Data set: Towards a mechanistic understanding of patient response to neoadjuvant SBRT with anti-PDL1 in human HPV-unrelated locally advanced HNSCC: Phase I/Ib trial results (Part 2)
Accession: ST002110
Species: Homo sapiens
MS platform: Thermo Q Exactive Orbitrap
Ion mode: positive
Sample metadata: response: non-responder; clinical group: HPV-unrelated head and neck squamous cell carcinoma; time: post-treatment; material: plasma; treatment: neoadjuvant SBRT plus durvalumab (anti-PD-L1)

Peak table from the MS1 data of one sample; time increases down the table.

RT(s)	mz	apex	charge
228	187.997	1.5e5	-
228	343.924	1.5e5	-
228	130.958	1.5e5	-
228	72.990	1.4e5	-
228	292.628	1.4e5	-
228	116.517	3.5e5	-
228	151.950	2.9e5	-
228	330.876	2.0e5	-
228	186.000	1.9e5	-
228	343.285	1.7e5	-
228	544.339	1.2e5	-
228	788.613	1.2e5	-
228	482.323	3.5e5	-
228	331.675	2.9e5	-
228	121.023	2.3e5	-
228	354.932	2.3e5	-
228	478.292	2.1e5	-
228	123.955	1.9e5	-
228	419.755	1.9e5	-
228	161.995	1.8e5	-
228	314.158	1.8e5	-
228	480.308	1.6e5	-
228	151.005	1.6e5	-
228	125.964	1.5e5	-
228	206.008	1.5e5	-
228	114.516	1.4e5	-
228	189.489	1.2e5	-
228	147.993	9.3e4	-
229	100.957	3.9e5	-
229	311.162	3.3e5	-
229	133.993	3.3e5	-
229	240.099	3.1e5	-
229	167.986	3.1e5	-
229	104.008	3.0e5	-
229	302.140	2.9e5	2
229	408.247	2.7e5	-
229	184.073	2.5e5	-
229	131.024	2.0e5	-
229	176.991	2.0e5	-
229	117.015	1.9e5	-
229	142.967	1.6e5	-
229	332.673	1.5e5	-
229	329.878	1.5e5	-
229	300.143	1.3e5	-
229	148.986	1.2e5	-
229	137.038	4.0e5	-
229	483.981	3.9e5	-
229	92.503	3.5e5	-
229	121.958	3.4e5	-
229	182.962	2.8e5	-
229	432.763	2.6e5	-
229	318.657	2.6e5	-
229	528.006	2.2e5	-
229	328.878	2.2e5	-
229	122.964	2.1e5	-
229	153.948	2.1e5	-
229	494.323	2.1e5	-
229	150.988	2.0e5	-
229	187.007	2.0e5	-
229	73.532	1.9e5	-
229	184.010	1.9e5	-
229	70.991	1.8e5	-
229	380.256	1.8e5	-
229	193.999	1.6e5	-
229	367.991	1.6e5	-
229	115.517	1.5e5	-
229	108.961	1.5e5	-
229	239.117	1.5e5	-
229	129.524	1.4e5	-
229	442.970	1.3e5	-
229	91.008	3.8e5	-
229	191.982	3.5e5	-
229	221.994	2.7e5	-
229	105.963	2.0e5	-
229	310.663	1.8e5	-
230	407.747	3.3e5	-
230	130.035	2.8e5	-
230	152.047	2.7e5	-
230	418.747	2.7e5	-
230	318.161	2.7e5	-
230	186.943	2.6e5	-
230	123.532	2.4e5	-
230	204.011	2.3e5	-
230	146.989	2.3e5	-
230	141.951	2.0e5	-
230	94.005	2.0e5	-
230	95.060	1.8e5	-
230	125.954	1.6e5	-
230	195.978	1.6e5	-
230	125.963	1.6e5	-
230	232.005	1.6e5	-
230	108.523	1.4e5	-
230	92.006	1.4e5	-
230	331.876	1.4e5	-
230	487.962	1.3e5	-
230	125.956	1.3e5	-
230	108.067	3.5e5	-
230	131.021	2.6e5	-
230	302.019	2.3e5	-
230	228.013	2.3e5	-
230	187.981	1.6e5	-
230	344.922	1.3e5	-
230	342.015	1.1e5	-
230	134.032	1.9e5	-
230	169.002	1.7e5	-
230	179.991	1.3e5	-
231	344.014	3.8e5	-
231	112.522	3.6e5	-
231	166.004	2.7e5	-
231	217.985	2.3e5	-
231	519.958	1.4e5	-
231	341.904	1.0e5	-
231	348.014	1.5e5	-
231	290.140	1.2e5	-
231	142.980	9.4e4	-
231	112.516	3.2e5	-
232	202.010	2.0e5	-
232	88.112	1.2e5	-
232	150.988	1.2e5	-
232	173.030	2.3e5	-
232	523.358	1.8e5	-
232	315.852	1.2e5	-
232	98.984	1.2e5	-
232	227.015	1.9e5	-
232	202.509	1.4e5	-
232	238.004	1.0e5	-
233	288.640	2.2e5	-
233	325.881	1.8e5	-
233	92.006	1.7e5	-
233	316.927	1.4e5	-
233	125.964	1.2e5	-
233	139.924	1.1e5	-
233	175.511	9.6e4	-
233	305.017	1.3e5	-
233	209.024	6.6e4	-
234	194.096	1.1e5	-
234	119.029	9.6e4	-
234	203.971	2.8e5	-
234	162.993	1.4e5	-
234	79.498	3.2e5	-
234	81.045	2.8e5	-
234	286.906	2.2e5	-
234	244.000	3.2e5	-
234	324.883	3.0e5	-
234	325.937	2.8e5	-
234	154.967	2.7e5	-
234	90.005	2.3e5	-
234	328.878	1.6e5	-
234	119.523	1.5e5	-
234	92.006	1.4e5	-
234	153.139	1.3e5	-
234	108.523	1.2e5	-
235	225.015	4.1e5	-
235	326.880	4.0e5	-
235	184.018	3.4e5	-
235	72.937	2.6e5	-
235	312.854	2.3e5	-
235	125.964	1.9e5	-
235	488.961	1.8e5	-
235	338.907	1.8e5	-
235	190.967	1.5e5	-
235	314.853	1.4e5	-
235	197.013	1.0e5	-
235	241.883	1.7e5	-
235	170.980	9.4e4	-
235	79.498	4.0e5	-
235	139.998	4.0e5	-
235	311.855	3.2e5	-
235	308.857	3.0e5	-
235	114.518	2.9e5	-
235	230.005	2.7e5	-
235	198.007	1.7e5	-
235	244.997	1.7e5	-
235	96.515	1.3e5	-
235	219.499	1.3e5	-
235	142.997	1.2e5	-
235	169.983	1.2e5	-
235	293.999	8.2e4	-
236	280.915	2.3e5	-
236	178.026	1.5e5	-
236	125.955	1.1e5	-
236	148.986	9.3e4	-
236	129.524	9.8e4	-
236	79.042	1.8e5	-
236	89.002	1.2e5	-
236	484.964	8.4e4	-
237	151.996	1.3e5	-
237	175.492	3.6e5	-
237	129.536	3.0e5	-
237	99.010	3.0e5	-
237	92.006	1.4e5	-
237	147.984	1.0e5	-
237	175.960	9.5e4	-
237	479.986	6.8e4	-
237	96.961	3.6e5	-
237	482.984	1.3e5	-
237	108.525	1.2e5	-
237	96.972	8.1e4	-
237	517.958	7.7e4	-
238	72.937	3.4e5	-
238	137.964	1.1e5	-
238	200.032	1.0e5	-
238	183.982	1.3e5	-
238	117.024	1.3e5	-
238	114.967	4.1e5	-
238	197.037	2.0e5	-
238	89.011	1.2e5	-
238	288.891	1.1e5	-
238	151.980	7.7e4	-
239	285.893	1.3e5	-
239	213.146	8.3e4	-
239	317.890	6.7e4	-
239	139.963	3.1e5	-
239	81.520	2.8e5	-
239	187.984	1.9e5	-
239	188.511	1.5e5	-
239	277.859	1.4e5	-
239	323.883	3.7e5	-
239	129.959	2.5e5	-
239	168.484	2.1e5	-
239	340.905	1.3e5	-
239	165.994	1.2e5	-
239	407.824	1.1e5	-
239	116.967	8.5e4	-
239	490.997	8.1e4	-
239	232.005	8.1e4	-
239	173.953	8.0e4	-
240	222.016	3.8e5	-
240	322.882	3.2e5	-
240	193.504	3.0e5	-
240	332.911	2.9e5	-
240	126.955	2.6e5	-
240	313.928	2.5e5	-
240	234.956	2.1e5	-
240	223.014	1.8e5	-
240	107.517	1.6e5	-
240	311.970	1.3e5	-
240	183.985	3.8e5	-
240	171.959	3.3e5	-
240	147.970	2.5e5	-
240	173.956	2.5e5	-
240	193.989	2.3e5	-
240	442.970	1.8e5	-
240	316.891	1.7e5	-
240	275.938	1.6e5	-
240	169.006	1.5e5	-
240	113.007	1.4e5	-
240	315.929	1.4e5	-
240	316.927	1.1e5	-
240	144.043	1.1e5	-
240	287.979	9.8e4	-
240	134.032	9.7e4	-
240	527.004	9.5e4	-
241	114.964	4.1e5	-
241	247.943	3.1e5	-
241	159.989	2.7e5	-
241	289.888	2.4e5	-
241	203.994	2.2e5	-
241	133.927	2.2e5	-
241	335.909	1.9e5	-
241	310.856	1.8e5	-
241	212.012	1.6e5	-
241	302.920	1.5e5	-
241	229.011	1.5e5	-
241	112.956	1.4e5	-
241	305.919	1.2e5	-
241	151.996	1.1e5	-
241	115.979	1.0e5	-
241	303.918	1.0e5	-
241	258.886	9.4e4	-
241	184.023	8.8e4	-
241	326.920	3.7e5	-
241	294.862	3.1e5	-
241	135.992	2.9e5	-
241	166.999	2.9e5	-
241	159.986	2.7e5	-
241	325.881	2.3e5	-
241	125.964	2.2e5	-
241	127.972	2.2e5	-
241	119.957	1.9e5	-
241	326.936	1.5e5	-
241	168.994	1.3e5	-
241	178.026	1.2e5	-
241	92.006	1.2e5	-
241	125.956	1.1e5	-
241	100.932	9.7e4	-
241	528.006	9.2e4	-
241	187.988	8.9e4	-
241	189.489	7.1e4	-
241	125.972	3.4e5	-
241	299.912	3.2e5	-
241	109.969	7.5e4	-
241	249.943	7.0e4	-
242	70.492	3.8e5	-
242	145.035	2.4e5	-
242	75.935	8.8e4	-
242	127.967	3.5e5	-
242	161.494	2.7e5	-
242	140.962	2.3e5	-
242	201.991	2.0e5	-
242	327.918	2.0e5	-
242	276.896	2.0e5	-
242	169.484	1.0e5	-
242	160.004	9.3e4	-
242	348.013	7.8e4	-
243	131.022	1.1e5	-
243	238.004	1.1e5	-
243	189.980	9.9e4	-
243	129.953	7.7e4	-
243	159.006	6.3e4	-
243	96.961	3.7e5	-
243	69.045	1.7e5	-
243	138.980	8.7e4	-
243	115.527	8.0e4	-
243	104.030	6.1e4	-
243	197.992	3.2e5	-
243	196.993	2.9e5	-
243	72.937	2.6e5	-
243	138.480	2.1e5	-
243	332.917	2.1e5	-
243	188.512	1.3e5	-
243	308.887	1.0e5	-
243	191.993	9.4e4	-
243	150.988	9.1e4	-
243	170.985	8.7e4	-
243	288.891	8.3e4	-
243	314.853	8.1e4	-
243	244.997	6.6e4	-
244	92.006	1.5e5	-
244	204.024	1.2e5	-
244	169.983	8.7e4	-
244	96.515	7.0e4	-
244	133.033	2.9e5	-
244	142.984	2.7e5	-
244	205.045	1.6e5	-
244	225.987	1.4e5	-
244	296.861	1.2e5	-
244	202.509	1.2e5	-
244	166.476	9.9e4	-
244	243.038	7.4e4	-
244	267.901	1.3e5	-
245	142.987	3.1e5	-
245	295.896	1.8e5	-
245	200.991	1.7e5	-
245	189.997	1.2e5	-
245	204.967	9.2e4	-
245	121.958	5.6e4	-
245	224.076	2.8e5	-
245	169.997	2.0e5	-
245	88.503	6.6e4	-
245	96.961	2.5e5	-
245	280.931	7.7e4	-
246	302.896	5.9e4	-
246	133.033	2.7e5	-
246	164.995	1.0e5	-
246	92.006	8.5e4	-
246	119.523	7.3e4	-
246	95.060	6.9e4	-
246	120.025	2.6e5	-
246	138.991	1.4e5	-
246	109.989	1.3e5	-
246	159.964	8.7e4	-
246	151.980	5.2e4	-
247	112.988	5.6e4	-
247	188.998	1.5e5	-
247	236.938	1.1e5	-
247	303.883	9.7e4	-
247	306.916	8.8e4	-
247	115.954	7.6e4	-
247	224.039	6.0e4	-
247	91.507	1.8e5	-
247	185.115	1.3e5	-
247	277.965	5.7e4	-
247	337.014	5.5e4	-
247	81.053	4.8e4	-
248	117.965	5.5e4	-
248	210.024	3.3e5	-
248	214.003	2.3e5	-
248	181.996	8.1e4	-
248	301.140	5.7e4	-
248	278.936	5.4e4	-
248	208.029	4.8e4	-
248	306.891	2.6e5	-
248	297.861	1.8e5	-
248	163.998	1.1e5	-
248	241.998	1.0e5	-
248	192.990	9.9e4	-
248	217.998	9.5e4	-
248	202.996	7.6e4	-
248	84.057	3.4e5	-
248	314.854	7.7e4	-
248	198.007	5.6e4	-
250	84.057	3.2e5	-
250	307.889	2.8e5	-
250	189.959	1.9e5	-
250	159.989	1.5e5	-
250	94.547	7.1e4	-
250	230.982	6.8e4	-
250	121.971	6.7e4	-
250	144.988	5.3e4	-
